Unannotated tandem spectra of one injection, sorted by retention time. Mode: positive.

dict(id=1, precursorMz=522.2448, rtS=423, peakList=[(486.1940, 1000), (504.2626, 354), (438.2300, 161), (468.2641, 121), (503.4694, 61), (360.2275, 54)])

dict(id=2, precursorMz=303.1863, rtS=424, peakList=[(294.1343, 1000), (273.2962, 131)])

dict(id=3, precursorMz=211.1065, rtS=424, peakList=[(183.0228, 1000), (86.0221, 592), (69.9486, 289), (138.0978, 276), (126.9329, 153), (194.0086, 124), (163.2115, 102), (98.0041, 81), (169.0382, 57), (141.0420, 57)])

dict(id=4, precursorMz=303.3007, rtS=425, peakList=[(294.2307, 1000), (211.7714, 287), (273.1797, 150)])

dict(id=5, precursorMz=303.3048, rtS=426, peakList=[(294.2112, 1000), (273.1222, 96), (212.2377, 40)])

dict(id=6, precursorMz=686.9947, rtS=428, peakList=[(544.9859, 1000), (517.1840, 145), (401.0674, 133), (500.0796, 88)])

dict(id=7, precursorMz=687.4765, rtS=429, peakList=[(545.1062, 1000), (517.1020, 189), (400.9225, 158), (499.9728, 100), (546.1859, 86), (677.8682, 60), (500.8531, 45)])

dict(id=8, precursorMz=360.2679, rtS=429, peakList=[(245.0077, 1000), (217.0656, 171), (229.0278, 101), (201.0426, 65)])

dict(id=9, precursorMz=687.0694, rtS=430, peakList=[(545.0660, 1000), (517.0914, 162), (400.8987, 98), (500.0050, 93), (546.0626, 47)])

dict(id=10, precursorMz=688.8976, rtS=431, peakList=[(546.9496, 1000), (548.0610, 661), (546.0282, 559), (545.0806, 512), (516.9727, 288), (518.9547, 269), (520.0291, 199), (402.8926, 178), (503.0045, 157), (501.1729, 125)])

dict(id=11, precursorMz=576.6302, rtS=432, peakList=[(414.4421, 1000), (461.1703, 138), (558.4600, 65), (480.2017, 49), (428.1061, 48), (366.3840, 45), (382.4235, 41)])

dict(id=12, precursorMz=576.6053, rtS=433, peakList=[(396.4223, 1000), (414.4158, 907), (397.4841, 480), (380.3434, 131), (486.8194, 93), (545.8172, 58), (558.2463, 58), (242.1844, 58), (516.4255, 56), (317.2576, 50)])

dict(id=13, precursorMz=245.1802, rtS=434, peakList=[(119.9628, 1000), (217.0925, 306), (69.9292, 136)])

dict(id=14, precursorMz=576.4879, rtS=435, peakList=[(414.4971, 1000), (380.7321, 217), (415.4907, 206), (566.7469, 173), (461.1944, 134), (366.3958, 91), (558.4350, 91), (347.7380, 71), (180.9356, 54), (548.0111, 51)])

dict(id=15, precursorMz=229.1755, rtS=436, peakList=[(95.0140, 1000), (193.1352, 612), (211.0525, 293), (175.1114, 222), (149.0717, 170), (126.8399, 169), (153.0302, 159), (140.9401, 157), (112.9339, 111), (93.0400, 98)])

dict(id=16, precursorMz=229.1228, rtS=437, peakList=[(94.9636, 1000), (193.0196, 502), (210.9897, 368), (153.0127, 324), (141.0199, 238), (149.0678, 168), (175.0786, 137), (92.9551, 84), (80.9524, 83), (147.0848, 77)])

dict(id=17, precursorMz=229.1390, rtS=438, peakList=[(95.0512, 1000), (193.0796, 439), (149.1819, 321), (211.0298, 284), (153.0299, 279), (175.1568, 223), (146.9686, 142), (140.9544, 81), (112.9891, 74), (163.1057, 61)])

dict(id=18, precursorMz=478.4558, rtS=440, peakList=[(378.3509, 1000), (296.2059, 690), (226.2613, 243), (434.0685, 191), (260.3203, 116), (379.4259, 108), (399.1876, 99), (441.3323, 93), (227.2349, 90), (360.3517, 80)])

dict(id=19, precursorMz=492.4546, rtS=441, peakList=[(310.1961, 1000), (392.3739, 756), (474.2398, 187), (206.1801, 166), (240.2162, 158), (412.2274, 126), (322.2100, 117), (435.3504, 114), (456.4295, 97), (475.2307, 96)])

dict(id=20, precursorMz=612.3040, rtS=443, peakList=[(447.2195, 1000), (431.2168, 960), (405.2802, 171), (413.3669, 151), (421.2872, 121), (429.3263, 70), (306.2521, 67), (594.2594, 61), (396.2054, 56), (397.1733, 46)])

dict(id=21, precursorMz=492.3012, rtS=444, peakList=[(310.3057, 1000), (392.2807, 885), (240.2768, 352), (456.4124, 260), (292.0899, 196), (156.1599, 175), (474.5032, 131), (473.8787, 119), (311.3672, 113), (376.2065, 102)])

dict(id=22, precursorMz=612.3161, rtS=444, peakList=[(447.2648, 1000), (431.3558, 682), (421.3610, 163), (405.3516, 110), (594.2314, 90), (429.4125, 74), (430.7044, 70), (305.8878, 48), (413.3817, 46)])

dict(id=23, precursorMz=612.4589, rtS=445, peakList=[(447.2413, 1000), (431.3586, 765), (421.3023, 163), (594.2902, 133), (429.2583, 106), (405.2895, 74), (396.2127, 69), (412.2552, 57), (413.3440, 54), (384.3901, 48)])

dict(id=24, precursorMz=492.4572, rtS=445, peakList=[(310.2396, 1000), (392.4291, 802), (448.2873, 545), (474.2834, 519), (376.7878, 435), (240.1869, 402), (408.7910, 379), (475.4256, 274), (183.2357, 258), (482.4286, 240)])

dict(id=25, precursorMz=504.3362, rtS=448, peakList=[(460.4722, 1000), (404.4107, 903), (296.2975, 644), (227.1427, 528), (486.0416, 382), (226.1852, 320), (155.9505, 306), (348.2861, 243), (444.1907, 225), (260.1481, 201)])

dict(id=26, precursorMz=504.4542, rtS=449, peakList=[(460.3266, 1000), (404.2680, 960), (296.3112, 570), (486.3769, 395), (156.0297, 371), (442.3886, 342), (322.3617, 240), (227.2458, 176), (347.1398, 157), (418.3785, 108)])

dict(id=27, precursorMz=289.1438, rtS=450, peakList=[(271.0069, 1000), (144.9855, 426), (272.0097, 245), (163.0240, 100), (146.0230, 81)])

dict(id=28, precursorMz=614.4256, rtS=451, peakList=[(596.2793, 1000), (595.5856, 162), (432.2850, 150), (448.3094, 106), (431.2892, 101)])

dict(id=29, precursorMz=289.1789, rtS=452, peakList=[(270.9301, 1000), (144.9078, 395), (271.9744, 325), (163.0034, 130), (146.0153, 109)])

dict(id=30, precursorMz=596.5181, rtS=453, peakList=[(431.2590, 1000), (405.2933, 133), (413.2836, 107), (396.1022, 88), (414.2767, 43)])

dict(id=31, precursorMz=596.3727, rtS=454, peakList=[(431.2935, 1000), (405.3218, 160), (413.3397, 114), (396.2398, 81), (414.3320, 49), (578.4901, 47), (368.3660, 46)])

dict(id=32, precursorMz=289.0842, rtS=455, peakList=[(270.9488, 1000), (145.0345, 477), (271.9951, 367), (145.9639, 68), (98.9901, 49)])

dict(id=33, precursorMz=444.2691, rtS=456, peakList=[(426.1531, 1000), (408.2580, 531), (390.1436, 318), (338.3099, 180), (273.1674, 149), (320.1968, 100), (171.0870, 93), (416.1342, 60), (334.0933, 60), (297.9051, 57)])

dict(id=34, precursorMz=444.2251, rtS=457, peakList=[(426.1611, 1000), (408.1209, 354), (390.3826, 174), (273.2379, 151), (356.0667, 86), (316.2253, 80), (283.2798, 74), (171.1685, 67), (282.1234, 49), (280.1175, 46)])

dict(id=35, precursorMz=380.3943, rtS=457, peakList=[(296.2721, 1000), (227.1950, 182), (226.1857, 118), (156.0425, 114), (297.3695, 59), (362.3932, 56)])

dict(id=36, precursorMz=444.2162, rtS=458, peakList=[(426.0526, 1000), (408.3304, 250), (390.3352, 234), (273.1208, 164), (316.2416, 109), (338.2184, 84), (334.0847, 74), (170.0218, 70), (298.1392, 56), (318.2817, 52)])

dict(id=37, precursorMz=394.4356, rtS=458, peakList=[(310.2326, 1000), (156.0415, 173), (241.1879, 168), (274.2423, 44), (292.2495, 41)])

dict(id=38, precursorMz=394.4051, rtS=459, peakList=[(310.2354, 1000), (240.2123, 166), (241.0563, 147), (156.0670, 88), (376.3034, 65), (311.1441, 48)])

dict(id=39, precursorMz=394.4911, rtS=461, peakList=[(310.2851, 1000), (241.0593, 162), (156.0855, 142), (240.0916, 116)])

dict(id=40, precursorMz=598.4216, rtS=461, peakList=[(432.2220, 1000), (433.3287, 878), (431.3138, 486), (406.2712, 242), (407.3164, 126), (580.4102, 101), (415.4370, 92), (397.0164, 85), (413.8273, 85), (398.1728, 71)])

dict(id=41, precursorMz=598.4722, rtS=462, peakList=[(433.3840, 1000), (432.4371, 707), (431.3682, 273), (407.4228, 210), (415.2128, 132), (580.4654, 104), (398.4081, 99), (414.2301, 85), (397.6738, 65)])

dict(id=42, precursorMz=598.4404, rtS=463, peakList=[(433.2604, 1000), (432.3444, 717), (431.2769, 385), (406.3444, 211), (580.2057, 151), (407.3970, 94), (396.8378, 92), (415.2837, 84), (405.2425, 80), (414.3575, 68)])

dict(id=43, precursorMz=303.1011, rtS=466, peakList=[(284.9249, 1000), (144.9466, 452), (285.9748, 263), (163.0050, 79), (98.9873, 71), (266.9756, 66), (257.7780, 54), (145.9444, 46)])

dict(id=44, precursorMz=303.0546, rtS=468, peakList=[(284.9434, 1000), (145.0604, 299), (285.9333, 295), (146.0826, 112), (163.0288, 68), (266.9264, 47), (98.9710, 41)])

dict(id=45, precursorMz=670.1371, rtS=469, peakList=[(446.9286, 1000), (224.0919, 568), (429.0185, 125), (534.1722, 80), (464.9756, 57), (652.5010, 52)])

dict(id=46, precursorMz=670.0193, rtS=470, peakList=[(447.0211, 1000), (224.0995, 643), (428.9819, 100), (534.1411, 60)])

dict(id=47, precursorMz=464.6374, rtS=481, peakList=[(445.9057, 1000), (149.0824, 200), (372.1404, 141), (150.1201, 81), (371.3512, 67), (297.3452, 52), (446.7296, 41)])

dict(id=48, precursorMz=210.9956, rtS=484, peakList=[(193.0165, 1000), (192.0798, 719), (174.9707, 287), (150.9521, 50)])

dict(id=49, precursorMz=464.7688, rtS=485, peakList=[(371.8206, 1000), (224.0875, 407), (324.0138, 301), (298.1216, 183), (446.3479, 130), (149.9810, 124), (240.9803, 115), (274.3286, 91)])

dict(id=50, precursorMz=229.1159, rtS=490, peakList=[(193.0910, 1000), (214.2238, 793), (210.9857, 370), (159.0640, 352), (173.0908, 214), (210.2205, 161), (175.1435, 123), (151.0031, 110), (161.9504, 100), (181.2153, 98)])

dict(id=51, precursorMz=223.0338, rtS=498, peakList=[(207.0346, 1000), (208.9149, 226)])

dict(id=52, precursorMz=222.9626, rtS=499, peakList=[(207.0246, 1000), (209.0082, 407)])

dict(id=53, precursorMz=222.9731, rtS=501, peakList=[(207.0359, 1000), (208.9486, 231)])

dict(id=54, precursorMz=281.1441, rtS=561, peakList=[(265.1511, 1000), (249.0505, 295), (266.1664, 257), (267.0790, 169), (249.9464, 118)])

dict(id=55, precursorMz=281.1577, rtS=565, peakList=[(265.1104, 1000), (249.1215, 255), (266.1721, 139)])

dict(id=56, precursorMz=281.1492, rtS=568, peakList=[(265.0269, 1000), (249.0274, 325), (266.0562, 133), (266.8399, 61)])

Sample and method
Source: Streptomyces sp.
Instrument: LCQ Fleet
Material: supernatant
Time: 72 h
Medium: M8
Strain: ID38640
Project: Streptomyces sp. ID38640 with associated metabolites
Keywords: Pseudouridimycin, Lydicamycin, Ectoine, Nocardamine, Ulleungdin
